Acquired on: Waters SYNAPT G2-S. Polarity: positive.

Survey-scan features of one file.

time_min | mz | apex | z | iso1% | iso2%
10.89 | 835.237 | 2.6e2 | - | - | -
10.89 | 958.703 | 2.6e2 | - | - | -
10.89 | 577.206 | 2.6e2 | - | - | -
10.89 | 231.099 | 2.4e2 | - | - | -
10.90 | 621.364 | 7.5e2 | - | - | -
10.90 | 439.196 | 6.4e2 | - | - | -
10.90 | 913.756 | 5.8e2 | - | - | -
10.90 | 956.764 | 4.8e2 | - | - | -
10.90 | 814.569 | 4.2e2 | - | - | -
10.90 | 761.568 | 3.9e2 | - | - | -
10.90 | 931.767 | 3.6e2 | - | - | -
10.90 | 840.624 | 3.5e2 | - | - | -
10.90 | 520.334 | 3.2e2 | - | - | -
10.90 | 467.247 | 2.6e2 | - | - | -
10.90 | 998.775 | 2.5e2 | - | - | -
10.92 | 611.451 | 1.2e3 | - | - | -
10.92 | 914.677 | 5.7e2 | - | - | -
10.92 | 606.493 | 5.3e2 | - | - | -
10.92 | 699.510 | 5.1e2 | - | - | -
10.92 | 775.585 | 4.9e2 | - | - | -
10.92 | 922.765 | 4.7e2 | - | - | -
10.92 | 724.607 | 4.4e2 | - | - | -
10.92 | 393.298 | 4.2e2 | - | - | -
10.92 | 468.391 | 4.0e2 | - | - | -
10.92 | 999.765 | 3.7e2 | - | - | -
10.92 | 195.123 | 3.6e2 | - | - | -
10.92 | 729.563 | 2.6e2 | - | - | -
10.94 | 601.437 | 6.2e2 | - | - | -
10.94 | 701.527 | 5.0e2 | - | - | -
10.94 | 727.540 | 5.0e2 | - | - | -
10.94 | 313.186 | 3.6e2 | - | - | -
10.94 | 996.759 | 3.4e2 | - | - | -
10.94 | 912.667 | 2.5e2 | - | - | -
10.94 | 749.557 | 2.5e2 | - | - | -
10.94 | 231.252 | 2.1e2 | - | - | -
10.95 | 627.434 | 4.1e2 | - | - | -
10.95 | 677.509 | 3.7e2 | - | - | -
10.95 | 606.468 | 3.5e2 | - | - | -
10.95 | 834.241 | 3.4e2 | - | - | -
10.95 | 832.242 | 3.3e2 | - | - | -
10.95 | 776.579 | 2.8e2 | - | - | -
10.95 | 684.204 | 2.5e2 | - | - | -
10.97 | 706.509 | 5.2e2 | - | - | -
10.97 | 720.535 | 4.7e2 | - | - | -
10.97 | 181.116 | 3.6e2 | - | - | -
10.97 | 447.350 | 3.4e2 | - | - | -
10.97 | 990.782 | 3.3e2 | 1 | 87 | -
10.97 | 557.415 | 3.1e2 | - | - | -
10.97 | 760.583 | 2.4e2 | - | - | -
10.97 | 794.685 | 2.3e2 | - | - | -
10.97 | 742.617 | 1.9e2 | - | - | -
10.99 | 537.537 | 9.7e2 | 1 | 34 | -
10.99 | 951.816 | 4.8e2 | - | - | -
10.99 | 964.768 | 4.7e2 | - | - | -
10.99 | 759.549 | 4.2e2 | - | - | -
10.99 | 453.357 | 3.4e2 | - | - | -
10.99 | 218.156 | 3.0e2 | - | - | -
10.99 | 540.381 | 2.5e2 | - | - | -
10.99 | 615.453 | 2.0e2 | - | - | -
11.01 | 553.371 | 8.2e2 | - | - | -
11.01 | 627.424 | 6.0e2 | - | - | -
11.01 | 559.518 | 5.9e2 | - | - | -
11.01 | 537.395 | 4.4e2 | - | - | -
11.01 | 515.414 | 3.8e2 | - | - | -
11.01 | 649.490 | 3.7e2 | - | - | -
11.01 | 1002.819 | 3.3e2 | - | - | -
11.01 | 640.589 | 3.3e2 | - | - | -
11.01 | 305.304 | 3.3e2 | - | - | -
11.01 | 678.480 | 3.0e2 | - | - | -
11.01 | 175.133 | 2.8e2 | - | - | -
11.01 | 830.540 | 2.5e2 | - | - | -
11.01 | 818.360 | 1.9e2 | - | - | -
11.02 | 453.441 | 5.5e2 | - | - | -
11.02 | 656.492 | 4.0e2 | - | - | -
11.02 | 291.142 | 3.9e2 | - | - | -
11.02 | 728.606 | 3.6e2 | - | - | -
11.02 | 605.389 | 3.3e2 | - | - | -
11.02 | 791.573 | 2.5e2 | - | - | -
11.05 | 549.411 | 7.7e2 | - | - | -
11.05 | 950.807 | 7.2e2 | - | - | -
11.05 | 575.494 | 5.3e2 | - | - | -
11.05 | 733.520 | 5.2e2 | - | - | -
11.05 | 170.097 | 2.7e2 | - | - | -
11.05 | 768.675 | 2.6e2 | - | - | -
11.05 | 932.774 | 2.3e2 | - | - | -
11.07 | 514.535 | 1.0e3 | - | - | -
11.07 | 682.511 | 9.8e2 | - | - | -
11.07 | 790.603 | 4.5e2 | - | - | -
11.07 | 908.703 | 4.1e2 | - | - | -
11.07 | 600.518 | 3.4e2 | - | - | -
11.07 | 1034.813 | 2.6e2 | - | - | -
11.07 | 813.602 | 2.6e2 | - | - | -
11.09 | 655.469 | 5.4e2 | - | - | -
11.09 | 868.641 | 4.4e2 | - | - | -
11.09 | 972.746 | 4.2e2 | - | - | -
11.09 | 548.444 | 4.0e2 | - | - | -
11.09 | 103.076 | 2.5e2 | - | - | -
11.09 | 745.595 | 2.4e2 | - | - | -
11.09 | 797.568 | 1.8e2 | - | - | -
11.10 | 1023.786 | 5.2e2 | - | - | -
11.10 | 614.482 | 4.8e2 | - | - | -
11.10 | 944.695 | 4.8e2 | - | - | -
11.10 | 510.490 | 3.5e2 | - | - | -
11.10 | 702.535 | 3.4e2 | - | - | -
11.10 | 681.475 | 3.0e2 | - | - | -
11.10 | 718.513 | 2.8e2 | - | - | -
11.10 | 567.385 | 2.4e2 | - | - | -
11.12 | 818.611 | 5.5e2 | - | - | -
11.12 | 684.578 | 5.4e2 | - | - | -
11.12 | 311.295 | 4.2e2 | - | - | -
11.12 | 489.280 | 4.2e2 | - | - | -
11.12 | 748.550 | 4.1e2 | - | - | -
11.12 | 506.188 | 3.9e2 | - | - | -
11.12 | 327.078 | 3.8e2 | - | - | -
11.12 | 351.257 | 3.7e2 | - | - | -
11.12 | 820.568 | 3.7e2 | - | - | -
11.12 | 816.617 | 3.4e2 | - | - | -
11.12 | 717.564 | 3.4e2 | - | - | -
11.12 | 594.458 | 3.3e2 | - | - | -
11.12 | 289.181 | 3.0e2 | - | - | -
11.12 | 761.580 | 2.9e2 | - | - | -
11.12 | 171.121 | 2.4e2 | - | - | -
11.12 | 803.530 | 2.3e2 | - | - | -
11.12 | 612.467 | 2.2e2 | - | - | -
11.14 | 736.545 | 1.1e3 | - | - | -
11.14 | 447.347 | 7.4e2 | - | - | -
11.14 | 681.486 | 6.7e2 | - | - | -
11.14 | 694.552 | 5.3e2 | - | - | -
11.14 | 1131.775 | 5.3e2 | - | - | -
11.14 | 533.305 | 5.2e2 | - | - | -
11.14 | 639.491 | 5.0e2 | - | - | -
11.14 | 771.557 | 3.5e2 | - | - | -
11.14 | 316.213 | 3.2e2 | - | - | -
11.14 | 766.533 | 3.1e2 | - | - | -
11.14 | 194.118 | 3.0e2 | - | - | -
11.14 | 482.407 | 2.9e2 | - | - | -
11.14 | 815.595 | 2.7e2 | - | - | -
11.14 | 859.614 | 2.3e2 | - | - | -
11.15 | 439.202 | 9.2e2 | - | - | -
11.15 | 680.480 | 8.0e2 | - | - | -
11.15 | 694.496 | 6.9e2 | 1 | 47 | -
11.15 | 794.609 | 6.9e2 | - | - | -
11.15 | 750.523 | 6.6e2 | 1 | 49 | -
11.15 | 759.560 | 3.6e2 | - | - | -
11.15 | 820.618 | 3.3e2 | - | - | -
11.15 | 724.523 | 3.2e2 | - | - | -
11.15 | 622.367 | 2.8e2 | - | - | -
11.15 | 821.560 | 2.5e2 | - | - | -
11.15 | 228.269 | 2.2e2 | - | - | -
11.17 | 694.501 | 4.6e2 | 1 | 70 | -
11.17 | 819.615 | 3.6e2 | - | - | -
11.17 | 421.353 | 3.4e2 | - | - | -
11.17 | 369.350 | 2.6e2 | - | - | -
11.17 | 440.211 | 2.3e2 | - | - | -
11.19 | 776.538 | 7.0e2 | - | - | -
11.19 | 737.550 | 4.9e2 | - | - | -
11.19 | 177.113 | 4.0e2 | - | - | -
11.19 | 978.836 | 3.2e2 | - | - | -
11.19 | 689.569 | 2.9e2 | - | - | -
11.19 | 218.156 | 2.7e2 | - | - | -
11.21 | 448.377 | 1.0e3 | - | - | -
11.21 | 439.195 | 8.8e2 | - | - | -
11.21 | 909.794 | 8.4e2 | - | - | -
11.21 | 762.562 | 4.9e2 | - | - | -
11.21 | 946.760 | 4.1e2 | - | - | -
11.21 | 760.562 | 2.9e2 | - | - | -
11.21 | 931.771 | 2.9e2 | - | - | -
11.21 | 627.667 | 2.2e2 | - | - | -
11.21 | 628.503 | 2.2e2 | - | - | -
11.21 | 768.665 | 2.0e2 | - | - | -
11.21 | 239.149 | 2.0e2 | - | - | -
11.22 | 903.694 | 9.1e2 | - | - | -
11.22 | 464.349 | 7.9e2 | - | - | -
11.22 | 839.289 | 4.6e2 | - | - | -
11.22 | 717.516 | 4.3e2 | - | - | -
11.22 | 696.577 | 4.2e2 | - | - | -
11.22 | 684.204 | 2.5e2 | - | - | -
11.24 | 580.516 | 7.9e2 | 1 | 51 | -
11.24 | 815.578 | 4.4e2 | - | - | -
11.24 | 575.103 | 3.3e2 | - | - | -
11.24 | 954.743 | 2.8e2 | - | - | -
11.24 | 921.746 | 2.5e2 | - | - | -
11.24 | 732.552 | 2.5e2 | - | - | -
11.24 | 428.373 | 2.0e2 | - | - | -
11.26 | 910.795 | 3.7e2 | - | - | -
11.26 | 952.733 | 3.5e2 | - | - | -
11.26 | 150.113 | 3.3e2 | - | - | -
11.26 | 710.595 | 3.1e2 | - | - | -
11.26 | 677.513 | 2.9e2 | - | - | -
11.26 | 649.482 | 2.8e2 | - | - | -
11.26 | 958.699 | 2.6e2 | - | - | -
11.26 | 189.113 | 2.2e2 | - | - | -
11.27 | 745.537 | 6.7e2 | - | - | -
11.27 | 777.540 | 6.0e2 | - | - | -
11.27 | 642.529 | 3.4e2 | - | - | -
11.27 | 683.517 | 3.4e2 | - | - | -
11.27 | 482.405 | 3.3e2 | - | - | -
11.27 | 512.420 | 3.0e2 | - | - | -
11.27 | 788.642 | 2.8e2 | - | - | -
11.27 | 132.065 | 2.4e2 | - | - | -
